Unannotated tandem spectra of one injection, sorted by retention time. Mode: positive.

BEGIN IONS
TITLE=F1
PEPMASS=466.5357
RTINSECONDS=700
131.922 7
242.282 7
243.287 6
311.672 10
334.950 8
337.391 11
372.752 7
389.729 8
399.176 7
421.349 8
432.257 9
463.312 11
463.374 7
464.251 8
464.319 6
464.511 16
466.534 100
END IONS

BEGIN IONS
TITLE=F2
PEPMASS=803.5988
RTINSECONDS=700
217.131 9
222.140 10
226.953 25
263.117 9
304.302 9
311.178 10
319.232 11
362.943 9
387.215 9
395.256 9
399.251 9
409.239 10
447.900 9
449.211 9
453.168 10
498.905 14
530.847 9
595.158 9
800.587 9
801.444 12
801.585 13
803.597 100
END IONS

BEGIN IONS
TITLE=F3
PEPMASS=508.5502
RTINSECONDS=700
95.101 9
97.065 7
114.125 8
210.101 8
227.205 8
256.266 14
281.776 7
282.261 7
284.299 7
339.915 7
371.159 13
439.151 8
441.195 7
452.491 7
468.971 7
469.339 7
471.383 7
505.356 9
505.515 8
506.414 7
506.572 12
508.547 100
END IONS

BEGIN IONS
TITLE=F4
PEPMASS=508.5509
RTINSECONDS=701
122.065 7
123.116 6
144.139 6
151.071 6
170.970 6
226.950 6
235.212 6
237.921 6
256.259 9
284.268 6
285.301 5
315.319 6
322.123 6
371.168 8
409.207 6
439.143 7
439.175 6
505.417 8
505.829 6
506.463 7
506.989 8
508.545 100
END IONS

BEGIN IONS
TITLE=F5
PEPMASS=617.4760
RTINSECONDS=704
109.101 5
110.037 5
158.966 8
165.900 5
263.158 9
266.246 5
332.330 7
336.180 6
343.217 5
361.232 18
362.234 9
363.246 13
364.249 5
386.237 5
391.276 5
561.285 8
595.266 5
613.733 5
614.326 6
615.454 100
615.731 6
617.473 98
END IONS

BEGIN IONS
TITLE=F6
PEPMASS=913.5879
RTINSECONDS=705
90.915 11
287.128 11
395.408 11
521.284 18
522.591 13
523.591 18
536.316 30
544.388 11
564.346 13
608.326 12
609.338 57
610.351 12
611.349 13
677.386 12
682.431 10
881.567 28
882.567 33
909.564 11
909.612 11
910.516 11
911.573 16
913.582 100
END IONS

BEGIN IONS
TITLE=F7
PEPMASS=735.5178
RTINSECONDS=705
142.935 7
164.080 6
175.953 6
178.002 6
266.148 6
269.147 6
317.281 6
376.223 6
430.903 8
449.272 6
494.558 17
495.561 9
522.599 8
524.394 6
562.346 6
564.524 7
624.454 8
731.513 14
732.543 8
733.464 25
733.537 13
735.513 100
END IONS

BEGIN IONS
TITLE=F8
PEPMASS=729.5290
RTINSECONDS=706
685.434 100
686.438 70
687.441 27
688.444 5
727.538 4
729.527 58
END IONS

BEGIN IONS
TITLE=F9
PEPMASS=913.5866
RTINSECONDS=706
251.075 10
293.149 11
371.162 10
409.664 10
521.295 13
522.600 17
536.310 12
537.303 15
565.273 14
600.289 10
609.332 12
686.453 13
743.467 11
828.583 11
882.524 13
882.561 13
895.590 12
897.592 10
909.711 13
910.565 11
911.624 12
913.579 100
END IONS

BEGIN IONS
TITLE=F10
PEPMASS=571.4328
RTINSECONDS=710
158.979 9
254.290 7
259.166 8
262.145 7
265.211 8
315.194 8
320.876 7
326.321 7
341.248 11
342.266 7
354.247 8
362.945 8
378.467 7
435.174 7
492.223 7
505.347 8
530.506 7
530.539 12
530.956 7
568.406 9
569.440 12
571.436 100
END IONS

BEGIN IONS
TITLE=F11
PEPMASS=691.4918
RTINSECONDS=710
147.118 7
158.964 5
187.048 6
206.987 6
219.005 7
226.955 12
264.178 8
291.186 6
329.251 6
353.173 6
432.212 12
466.211 6
518.792 6
574.920 6
674.503 6
687.440 90
687.593 7
688.446 77
689.453 15
689.520 12
689.589 7
691.491 100
END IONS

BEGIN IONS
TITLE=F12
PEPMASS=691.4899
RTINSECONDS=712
82.999 8
122.095 7
158.972 11
214.167 8
288.139 8
302.192 8
321.166 8
457.331 7
551.350 9
619.501 9
620.422 7
646.699 8
672.311 7
687.333 8
687.444 100
687.502 24
688.451 76
688.503 26
689.387 8
689.451 15
689.507 17
691.487 41
END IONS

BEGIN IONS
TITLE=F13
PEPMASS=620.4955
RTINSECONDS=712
111.042 7
153.058 7
192.110 8
196.108 7
250.154 12
270.273 8
361.243 14
363.255 17
365.200 12
414.685 8
493.728 8
504.054 7
519.710 7
551.063 7
585.893 7
601.459 8
617.475 100
617.556 10
617.806 8
618.413 12
618.475 47
620.495 41
END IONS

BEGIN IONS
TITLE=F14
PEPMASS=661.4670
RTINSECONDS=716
157.142 8
198.082 8
201.170 8
221.118 9
226.885 7
239.173 7
261.104 7
362.919 9
399.190 8
430.445 7
432.218 7
437.209 8
495.251 7
495.277 23
549.344 29
596.499 10
628.889 7
658.405 9
658.488 7
659.354 8
659.492 25
661.462 100
END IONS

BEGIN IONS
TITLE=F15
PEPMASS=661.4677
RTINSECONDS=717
130.160 6
151.072 9
161.056 9
166.139 7
169.113 7
179.072 10
189.057 9
224.911 6
225.074 22
320.694 6
409.322 7
431.239 6
431.305 6
437.248 6
549.343 12
550.333 6
607.389 6
657.523 9
658.492 12
659.504 27
659.898 6
661.466 100
END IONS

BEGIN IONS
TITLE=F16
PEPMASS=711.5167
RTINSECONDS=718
259.144 5
287.210 5
303.728 5
361.226 5
372.232 5
387.974 5
388.220 5
410.168 4
432.210 5
465.365 5
477.273 5
498.460 5
511.359 6
522.693 5
550.322 5
552.344 8
596.428 5
643.491 9
663.457 6
709.508 12
709.949 5
711.519 100
END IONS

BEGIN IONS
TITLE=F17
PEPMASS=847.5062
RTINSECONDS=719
101.927 13
120.109 10
191.108 11
210.116 11
226.947 13
305.168 15
306.121 11
498.913 11
507.886 12
559.269 31
587.266 13
619.287 14
620.308 17
779.568 12
827.562 13
843.548 14
843.564 16
843.581 28
844.580 14
845.516 12
845.574 13
847.503 100
END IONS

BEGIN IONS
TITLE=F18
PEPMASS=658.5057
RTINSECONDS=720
151.074 38
161.061 44
163.074 47
179.071 46
207.062 51
225.077 100
226.077 28
377.191 37
413.316 23
432.239 29
437.221 34
489.319 90
490.311 28
544.356 23
546.358 32
549.322 23
601.434 59
602.434 23
655.489 44
655.549 33
656.486 34
658.507 92
END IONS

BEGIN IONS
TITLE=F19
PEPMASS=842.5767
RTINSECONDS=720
175.084 50
227.006 99
228.010 55
272.229 56
282.214 55
300.234 84
318.248 75
320.266 58
346.250 85
347.258 45
410.284 45
559.396 60
567.028 48
619.451 100
635.038 60
670.563 48
703.018 57
711.847 45
731.600 48
782.748 44
783.762 89
839.823 54
END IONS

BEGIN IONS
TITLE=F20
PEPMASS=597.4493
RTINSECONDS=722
97.088 27
140.106 27
155.137 30
201.096 27
227.011 27
241.220 32
273.243 26
285.294 28
303.304 25
322.241 25
343.320 28
357.975 27
359.373 29
363.020 34
367.372 30
395.235 32
485.443 41
495.697 41
526.863 26
593.674 31
595.615 60
595.648 100
END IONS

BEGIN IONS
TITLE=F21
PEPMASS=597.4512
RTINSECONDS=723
112.045 4
150.806 3
206.218 3
226.950 6
247.097 3
247.126 4
263.136 3
275.193 3
287.161 4
319.232 3
325.012 3
343.232 4
357.150 3
442.542 3
486.734 4
531.461 3
555.176 3
564.358 3
595.402 3
595.498 5
595.844 3
597.451 100
END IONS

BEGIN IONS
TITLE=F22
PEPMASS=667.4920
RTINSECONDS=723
162.038 3
219.171 3
221.123 3
226.954 5
251.190 3
256.243 3
284.254 3
304.719 3
363.929 3
364.944 3
409.171 4
430.912 5
597.469 3
598.462 6
600.468 3
617.149 3
663.505 3
664.442 7
664.530 7
664.953 3
665.472 6
667.496 100
END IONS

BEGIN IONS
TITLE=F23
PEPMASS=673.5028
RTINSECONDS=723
158.967 5
235.137 6
237.221 5
309.210 5
333.204 5
338.914 6
372.222 6
383.250 5
389.246 5
395.229 6
604.503 6
606.467 5
606.526 5
609.475 5
625.214 5
637.516 5
663.464 6
670.503 7
670.990 5
671.515 22
671.587 9
673.505 100
END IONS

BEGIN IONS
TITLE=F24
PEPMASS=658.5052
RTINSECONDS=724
179.070 24
189.061 17
207.071 26
225.081 55
226.079 16
263.128 15
377.202 16
378.209 18
383.160 16
434.265 20
468.317 16
489.317 22
491.369 16
495.572 19
521.149 16
546.388 27
550.338 19
601.464 18
655.532 39
656.498 19
656.543 28
658.508 100
END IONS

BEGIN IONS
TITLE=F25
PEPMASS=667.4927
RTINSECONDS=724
158.966 3
221.113 3
226.952 9
263.160 4
311.297 4
347.176 4
362.928 5
376.167 5
391.281 4
409.306 3
463.392 4
465.219 4
544.371 4
559.280 4
603.420 4
664.434 5
664.479 6
665.452 11
665.502 12
665.545 9
665.587 5
667.493 100
END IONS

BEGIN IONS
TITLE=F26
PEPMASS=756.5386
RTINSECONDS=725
94.064 11
144.882 14
246.151 18
247.132 16
302.144 21
320.148 28
371.170 12
474.295 13
493.659 14
499.356 18
527.390 13
584.389 22
585.402 15
686.441 19
696.525 26
711.376 16
712.384 11
753.555 16
753.593 15
754.481 16
754.554 12
756.542 100
END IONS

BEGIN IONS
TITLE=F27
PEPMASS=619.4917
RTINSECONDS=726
60.996 9
110.037 10
158.966 16
208.058 9
209.076 22
235.093 10
237.142 12
249.132 16
348.229 9
363.250 35
363.304 9
364.252 15
366.295 10
376.280 9
473.214 10
535.867 11
561.289 17
562.292 11
579.397 10
616.465 21
617.475 46
619.491 100
END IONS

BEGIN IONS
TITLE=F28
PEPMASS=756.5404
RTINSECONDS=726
158.967 8
160.119 7
173.116 7
196.092 9
290.133 7
302.139 13
318.942 9
319.219 7
320.144 15
413.288 9
476.297 7
480.851 7
584.394 9
585.392 9
621.514 8
644.422 9
685.411 8
687.450 9
696.523 23
753.560 29
754.574 11
756.541 100
END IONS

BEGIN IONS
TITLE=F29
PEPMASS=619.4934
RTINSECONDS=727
183.115 5
235.231 5
247.217 5
249.148 16
295.158 7
298.845 5
299.203 5
299.272 5
342.960 5
345.242 5
363.249 49
364.250 11
367.229 5
460.214 6
517.276 5
534.307 5
561.282 5
616.462 7
617.419 6
617.473 14
617.496 17
619.488 100
END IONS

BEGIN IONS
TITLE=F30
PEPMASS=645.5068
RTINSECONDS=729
119.084 5
174.940 6
249.143 6
263.143 6
273.180 5
293.216 5
345.271 6
363.248 11
365.282 5
388.251 6
389.264 6
403.098 7
409.155 6
409.243 6
411.909 5
439.145 5
507.863 6
641.484 6
641.940 5
642.468 14
643.491 25
645.504 100
END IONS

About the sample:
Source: Cyanobacteria
MS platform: maXis
This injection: method: maXis instrument
Study: Cyanobacterial collection Plate31
Tags: cyanobacteria
Repository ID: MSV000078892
